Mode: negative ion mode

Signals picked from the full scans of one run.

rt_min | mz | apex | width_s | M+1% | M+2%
26.11 | 592.052 | 3.8e3 | 417 | - | -
26.11 | 740.929 | 3.8e3 | 11 | 167 | -
26.11 | 849.117 | 3.6e3 | 9 | - | -
26.11 | 742.270 | 3.5e3 | 7 | - | -
26.11 | 388.586 | 3.3e3 | 13 | - | -
26.11 | 480.585 | 2.6e3 | 9 | - | -
26.11 | 740.983 | 2.5e3 | 11 | 215 | -
26.11 | 740.969 | 2.4e3 | 9 | 129 | -
26.11 | 740.955 | 2.4e3 | 13 | 194 | -
26.11 | 740.797 | 2.3e3 | 11 | 139 | -
26.11 | 834.365 | 2.1e3 | 28 | - | -
26.14 | 741.254 | 9.1e3 | 11 | 38 | -
26.14 | 300.028 | 7.7e3 | 13 | - | -
26.14 | 855.146 | 5.6e3 | 13 | - | -
26.14 | 207.060 | 5.3e3 | 149 | - | -
26.14 | 785.156 | 5.3e3 | 9 | - | -
26.14 | 741.088 | 4.4e3 | 17 | - | -
26.14 | 741.075 | 3.7e3 | 13 | 81 | -
26.14 | 829.325 | 2.5e3 | 35 | - | -
26.14 | 1053.132 | 2.4e3 | 15 | - | -
26.14 | 1042.651 | 2.3e3 | 33 | - | -
26.14 | 740.849 | 2.1e3 | 13 | - | -
26.14 | 740.915 | 2.1e3 | 9 | - | -
26.14 | 867.302 | 1.8e3 | 17 | - | -
26.14 | 742.296 | 1.6e3 | 11 | - | -
26.14 | 740.942 | 1.2e3 | 15 | - | -
26.17 | 739.176 | 1.3e4 | 17 | 43 | -
26.17 | 162.954 | 3.9e3 | 133 | - | -
26.17 | 1049.298 | 3.3e3 | 13 | - | -
26.17 | 507.165 | 3.0e3 | 17 | - | -
26.17 | 221.963 | 1.8e3 | 235 | - | -
26.17 | 781.129 | 1.6e3 | 8 | - | -
26.17 | 741.493 | 1.2e3 | 15 | - | -
26.20 | 820.301 | 6.1e3 | 12 | 39 | -
26.20 | 221.067 | 5.2e3 | 15 | - | -
26.20 | 607.165 | 4.3e3 | 20 | 26 | -
26.20 | 943.387 | 3.3e3 | 13 | - | -
26.20 | 715.138 | 2.3e3 | 8 | - | -
26.20 | 767.287 | 2.0e3 | 8 | - | -
26.23 | 691.159 | 1.1e4 | 12 | - | -
26.23 | 693.156 | 6.0e3 | 10 | - | -
26.23 | 601.147 | 4.1e3 | 13 | - | -
26.23 | 1382.594 | 3.5e3 | 6 | - | -
26.23 | 713.141 | 2.9e3 | 18 | - | -
26.23 | 235.595 | 2.7e3 | 9 | - | -
26.23 | 219.966 | 2.6e3 | 36 | - | -
26.30 | 835.359 | 1.8e3 | 134 | - | -
26.34 | 775.277 | 1.6e3 | 13 | - | -
26.34 | 571.073 | 1.1e3 | 82 | - | -
26.38 | 761.341 | 1.2e4 | 15 | 37 | -
26.38 | 346.677 | 8.2e3 | 15 | 35 | -
26.38 | 715.335 | 6.7e3 | 15 | 40 | -
26.38 | 729.330 | 6.5e3 | 13 | 41 | 25
26.38 | 913.325 | 4.8e3 | 15 | 55 | 60
26.38 | 354.937 | 3.5e3 | 122 | 21 | -
26.38 | 231.120 | 3.3e3 | 15 | 33 | -
26.38 | 691.337 | 2.8e3 | 18 | 41 | -
26.38 | 707.333 | 2.6e3 | 15 | - | -
26.38 | 444.091 | 2.2e3 | 94 | - | -
26.38 | 773.279 | 2.0e3 | 16 | - | -
26.38 | 777.306 | 1.7e3 | 12 | - | -
26.38 | 783.323 | 1.3e3 | 10 | - | -
26.38 | 504.210 | 1.3e3 | 19 | - | -
26.38 | 1042.466 | 1.2e3 | 13 | - | -
26.47 | 697.214 | 4.2e3 | 118 | - | -
26.47 | 310.931 | 1.3e3 | 112 | - | -
26.51 | 392.082 | 1.6e3 | 19 | - | -
26.56 | 416.091 | 1.3e4 | 139 | - | -
26.56 | 367.104 | 5.9e3 | 19 | 18 | -
26.56 | 440.929 | 3.5e3 | 118 | - | -
26.56 | 919.401 | 1.6e3 | 14 | - | -
26.56 | 418.905 | 1.1e3 | 82 | - | -
26.56 | 435.092 | 1.1e3 | 14 | - | -
26.61 | 484.078 | 3.0e3 | 78 | - | -
26.61 | 349.114 | 2.5e3 | 20 | 15 | -
26.61 | 567.210 | 1.7e3 | 14 | - | -
26.66 | 462.912 | 3.9e3 | 104 | - | -
26.66 | 1145.623 | 1.3e3 | 28 | - | -
26.70 | 460.914 | 2.7e3 | 98 | - | -
26.70 | 416.908 | 1.9e3 | 94 | - | -
26.70 | 1093.311 | 1.4e3 | 22 | 53 | -
26.70 | 406.062 | 1.2e3 | 78 | - | -
26.75 | 553.288 | 4.7e3 | 16 | 25 | -
26.80 | 1147.699 | 9.7e3 | 1069 | - | -
26.80 | 577.251 | 9.1e3 | 24 | 25 | -
26.80 | 727.384 | 5.4e3 | 141 | - | -
26.80 | 590.055 | 4.0e3 | 113 | - | -
26.80 | 645.239 | 1.9e3 | 19 | - | -
26.80 | 1051.294 | 1.7e3 | 92 | - | -
26.80 | 572.850 | 1.4e3 | 72 | 65 | -
26.80 | 422.925 | 1.2e3 | 80 | - | -
26.80 | 1137.664 | 1.0e3 | 66 | - | -
26.80 | 621.276 | 9.7e2 | 14 | - | -
26.84 | 438.932 | 2.6e3 | 464 | 26 | -
26.84 | 661.406 | 2.5e3 | 553 | - | -
26.89 | 394.108 | 1.3e4 | 1075 | - | -
26.89 | 302.234 | 1.0e4 | 19 | 19 | -
26.89 | 568.073 | 6.7e3 | 453 | 24 | 67
26.89 | 370.221 | 2.3e3 | 19 | - | -
26.89 | 464.909 | 1.8e3 | 96 | - | -
